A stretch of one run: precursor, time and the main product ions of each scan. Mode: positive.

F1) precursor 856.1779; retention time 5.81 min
mz,intensity
163.059,16
225.015,27
261.037,68
325.113,81
326.114,13
347.095,100
348.100,12
423.091,26
445.072,49
487.166,17

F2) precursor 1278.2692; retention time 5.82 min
mz,intensity
261.035,65
325.114,91
423.090,100
445.071,29
487.164,56
521.072,38
649.216,33
747.200,87
845.170,47
867.159,45

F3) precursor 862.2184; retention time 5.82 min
mz,intensity
145.049,45
163.061,51
225.014,31
261.036,100
325.113,90
344.086,50
347.094,70
461.034,49
559.021,33
785.143,32

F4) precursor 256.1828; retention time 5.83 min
mz,intensity
124.104,9
152.110,17
155.082,12
166.131,8
167.114,8
169.131,27
170.138,13
195.114,34
197.129,100
198.137,13

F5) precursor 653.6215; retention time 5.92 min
mz,intensity
145.051,11
213.086,8
225.016,7
231.098,100
261.039,19
344.086,25
347.095,11
461.035,28
479.043,11
559.013,11

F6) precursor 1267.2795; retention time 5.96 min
mz,intensity
163.062,18
261.039,55
325.114,100
326.121,14
423.092,53
487.165,33
521.067,11
585.151,14
649.224,13
747.198,22

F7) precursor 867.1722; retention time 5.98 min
mz,intensity
127.037,3
261.036,6
325.113,6
347.095,100
348.096,17
445.071,24
446.069,5
461.040,4

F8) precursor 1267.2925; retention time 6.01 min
mz,intensity
163.059,30
261.036,69
325.112,100
326.118,26
423.094,61
487.161,37
585.152,16
649.211,25
747.196,28
748.192,18

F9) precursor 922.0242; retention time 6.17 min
mz,intensity
145.055,5
245.054,6
261.038,12
303.904,6
349.078,6
606.436,6
638.202,7
707.111,5
847.221,6
922.021,100

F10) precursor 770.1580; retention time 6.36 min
mz,intensity
101.023,4
131.136,5
136.062,62
137.063,4
181.089,4
348.071,100
349.075,21
350.072,6
429.042,5
540.994,4

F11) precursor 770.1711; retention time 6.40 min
mz,intensity
136.061,70
137.065,5
348.067,100
349.068,18
350.078,5
461.042,3

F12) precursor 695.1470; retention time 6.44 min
mz,intensity
97.028,5
136.062,83
137.065,8
348.071,100
349.072,13
350.075,3
622.028,11

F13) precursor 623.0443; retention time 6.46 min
mz,intensity
331.955,18
351.964,11
393.972,29
413.978,17
415.973,16
455.989,25
475.998,30
477.991,45
540.008,100
558.020,37

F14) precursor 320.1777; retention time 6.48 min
mz,intensity
100.077,14
112.085,15
130.100,8
191.060,8
233.131,22
261.125,100
262.129,22
292.176,10
303.148,11
305.160,13

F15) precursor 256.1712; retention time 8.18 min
mz,intensity
127.086,25
129.102,20
130.085,26
147.112,40
155.082,16
183.148,29
211.143,10
226.152,10
244.165,100
245.167,10

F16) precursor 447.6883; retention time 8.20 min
mz,intensity
129.102,100
131.081,86
147.076,41
175.119,50
189.085,43
191.102,38
201.122,38
229.118,56
244.165,39
245.133,39

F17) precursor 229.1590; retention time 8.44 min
mz,intensity
116.069,100
122.085,14
130.061,11
137.106,81
138.082,11
155.084,12
158.096,10
183.112,55
184.120,13
212.949,14

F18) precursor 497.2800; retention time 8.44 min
mz,intensity
110.069,8
120.084,8
127.087,32
129.103,26
155.081,60
169.133,14
213.089,23
230.113,100
231.115,12
497.279,12

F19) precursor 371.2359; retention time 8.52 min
mz,intensity
127.086,100
129.102,60
136.076,15
155.080,55
190.064,19
197.134,11
226.117,13
226.152,13
254.054,13
258.144,14

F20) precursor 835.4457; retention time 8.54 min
mz,intensity
155.082,19
244.131,13
394.246,17
414.199,26
422.241,19
511.251,100
512.252,24
568.273,40
569.275,14
592.310,15

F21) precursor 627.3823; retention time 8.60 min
mz,intensity
169.134,21
183.150,18
197.128,44
211.144,29
217.118,62
244.130,100
294.181,18
312.192,63
318.165,24
411.260,61

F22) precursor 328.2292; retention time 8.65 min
mz,intensity
169.131,5
183.150,21
211.142,4
215.138,18
216.143,3
229.154,100
230.158,15
231.164,3

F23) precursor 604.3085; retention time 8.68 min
mz,intensity
136.075,61
169.133,63
197.128,66
227.103,69
233.129,67
244.126,39
261.122,100
326.172,75
441.232,40
489.236,82

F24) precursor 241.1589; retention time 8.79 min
mz,intensity
95.061,6
129.068,12
134.097,8
141.069,7
151.123,30
169.133,6
197.128,100
198.135,5
225.121,18
241.158,7

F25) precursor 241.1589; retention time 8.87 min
mz,intensity
110.061,9
129.068,7
138.124,12
141.061,16
151.120,27
152.106,7
167.152,10
195.149,18
197.128,100
225.119,17

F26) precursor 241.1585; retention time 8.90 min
mz,intensity
122.094,15
129.075,18
141.069,18
151.124,51
181.077,23
195.090,27
195.148,18
197.130,100
223.087,45
241.155,14

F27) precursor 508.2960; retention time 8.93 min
mz,intensity
120.080,57
155.080,37
217.134,38
229.151,33
244.163,100
245.121,47
263.140,87
337.219,46
365.220,38
397.240,39

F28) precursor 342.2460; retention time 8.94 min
mz,intensity
153.138,15
167.155,4
181.134,7
183.149,87
184.150,10
209.128,5
211.142,13
229.154,100
230.157,14
245.183,7

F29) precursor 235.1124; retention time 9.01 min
mz,intensity
113.034,17
114.041,36
120.079,100
121.088,14
134.095,8
138.084,7
160.073,11
162.087,8
192.100,8
207.110,10

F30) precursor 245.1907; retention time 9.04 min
mz,intensity
129.064,17
134.099,9
141.064,17
144.081,41
151.124,57
160.078,10
181.097,19
197.126,100
198.134,27
243.130,21

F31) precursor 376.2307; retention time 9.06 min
mz,intensity
120.079,87
136.074,11
169.136,16
183.150,19
201.123,19
217.130,21
218.136,10
229.155,100
245.129,11
263.139,69

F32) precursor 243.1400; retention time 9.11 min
mz,intensity
95.061,15
129.063,37
134.098,11
141.069,13
151.123,41
155.080,13
169.132,14
181.105,14
197.129,100
198.131,20

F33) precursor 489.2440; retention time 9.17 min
mz,intensity
120.080,38
167.082,23
183.109,25
183.150,22
211.104,22
215.117,47
227.139,25
229.155,23
261.122,100
263.140,39

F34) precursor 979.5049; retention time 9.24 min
mz,intensity
229.157,31
244.127,29
314.171,100
315.171,58
434.202,26
532.260,18
619.265,26
645.336,34
878.437,24
917.475,19

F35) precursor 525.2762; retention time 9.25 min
mz,intensity
130.048,7
147.077,33
198.124,5
209.092,4
226.119,7
227.101,17
244.129,100
245.132,13
261.124,12
262.128,5

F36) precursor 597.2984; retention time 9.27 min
mz,intensity
101.071,13
181.095,10
213.088,7
223.072,8
229.154,100
230.159,8
241.083,8
258.107,8
339.198,7
369.139,22

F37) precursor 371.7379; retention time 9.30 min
mz,intensity
130.051,66
147.075,49
155.080,100
183.148,52
197.128,84
211.143,39
217.132,41
225.124,26
284.138,85
302.153,33

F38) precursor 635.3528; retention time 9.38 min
mz,intensity
181.096,8
195.113,5
209.096,6
211.144,13
217.120,33
294.180,7
296.160,8
314.173,100
315.177,15
427.257,5

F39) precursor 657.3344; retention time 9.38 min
mz,intensity
244.131,13
249.079,13
362.170,40
459.224,17
556.275,100
557.275,29
595.319,54
596.316,18
613.295,13
639.306,16

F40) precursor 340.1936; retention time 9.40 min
mz,intensity
132.107,4
181.097,100
182.103,14
197.130,7
208.067,3
209.093,40
210.098,3
211.152,6
229.156,29
322.166,3

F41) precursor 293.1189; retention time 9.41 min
mz,intensity
119.049,20
123.044,21
136.075,100
138.077,6
147.041,12
165.055,35
182.080,14
183.079,6
202.083,8
247.109,15

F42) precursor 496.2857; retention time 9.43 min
mz,intensity
169.060,8
183.075,15
183.148,97
184.151,11
238.117,16
266.113,100
267.116,13
351.202,78
352.206,19
379.198,11

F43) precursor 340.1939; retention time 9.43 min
mz,intensity
126.054,4
132.103,7
181.097,100
182.101,7
183.099,4
209.090,23
210.094,4
229.155,11
276.158,5

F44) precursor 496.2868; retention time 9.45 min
mz,intensity
183.077,18
183.150,100
238.120,14
253.116,8
266.113,85
267.114,10
284.139,7
351.203,86
352.208,16
379.200,7

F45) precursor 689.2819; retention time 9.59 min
mz,intensity
136.062,52
137.066,5
213.014,4
279.136,6
348.070,100
349.074,16
686.343,3

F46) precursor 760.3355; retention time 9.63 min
mz,intensity
136.061,11
203.103,100
213.087,80
244.130,43
274.140,12
284.126,44
486.216,22
487.186,42
488.184,16
558.222,17

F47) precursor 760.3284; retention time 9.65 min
mz,intensity
136.063,15
169.134,25
203.103,100
213.087,92
244.131,78
284.125,63
348.069,27
486.219,25
487.181,47
488.189,16

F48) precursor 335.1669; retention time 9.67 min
mz,intensity
120.079,10
136.071,22
142.088,100
143.087,12
152.069,15
192.103,40
193.103,9
208.107,12
229.008,9
238.109,28

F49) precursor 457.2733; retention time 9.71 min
mz,intensity
102.055,29
127.086,33
129.071,11
155.081,14
197.091,100
197.128,29
198.093,16
198.126,10
211.107,14
215.139,13

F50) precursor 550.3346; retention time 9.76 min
mz,intensity
136.059,12
183.148,66
197.126,14
211.143,19
225.121,14
229.154,100
239.140,26
322.176,32
326.206,83
327.209,22

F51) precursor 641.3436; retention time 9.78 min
mz,intensity
120.080,32
183.148,100
211.144,21
245.126,17
286.175,57
287.178,14
330.217,36
425.218,16
433.247,17
538.302,22

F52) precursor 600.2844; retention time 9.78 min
mz,intensity
181.094,30
197.127,100
198.132,14
209.089,67
215.138,45
310.139,23
338.136,90
339.143,14
423.223,39
451.218,14

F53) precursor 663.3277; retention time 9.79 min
mz,intensity
136.064,20
308.157,31
348.076,12
350.145,14
493.201,12
560.283,100
561.288,35
588.277,12
606.290,29
622.021,27

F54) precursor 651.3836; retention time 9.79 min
mz,intensity
183.147,18
211.141,14
280.202,25
308.198,15
322.175,20
323.183,11
330.202,26
348.068,17
427.255,100
428.255,31

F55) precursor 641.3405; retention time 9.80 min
mz,intensity
120.080,30
183.149,100
184.155,9
211.143,24
286.175,47
287.178,9
330.218,20
425.214,11
433.247,14
538.302,16

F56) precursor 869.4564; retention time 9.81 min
mz,intensity
217.133,31
227.102,33
245.125,18
344.183,100
345.191,19
348.074,16
379.199,20
471.224,14
498.274,16
588.307,32

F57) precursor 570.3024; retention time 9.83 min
mz,intensity
183.109,5
195.112,4
225.121,4
263.138,91
264.139,17
308.153,5
360.189,100
361.193,23
362.196,3

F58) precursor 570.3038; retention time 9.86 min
mz,intensity
126.052,5
167.120,4
183.111,7
195.115,6
263.138,83
264.141,17
308.165,5
360.191,100
361.196,21
362.199,4

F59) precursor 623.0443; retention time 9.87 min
mz,intensity
331.959,11
393.972,18
413.979,14
415.971,14
455.992,21
475.997,18
477.991,34
540.008,100
541.003,14
558.015,30

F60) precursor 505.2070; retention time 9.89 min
mz,intensity
120.083,9
130.047,8
130.067,9
136.074,10
231.098,100
232.103,12
247.106,10
294.907,8
444.348,16
445.349,7

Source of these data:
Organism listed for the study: Colostethus panamansis
Instrument: maXis
Extract: ethyl acetate
Medium: R2A broth
Setting: dorsal skin
Title: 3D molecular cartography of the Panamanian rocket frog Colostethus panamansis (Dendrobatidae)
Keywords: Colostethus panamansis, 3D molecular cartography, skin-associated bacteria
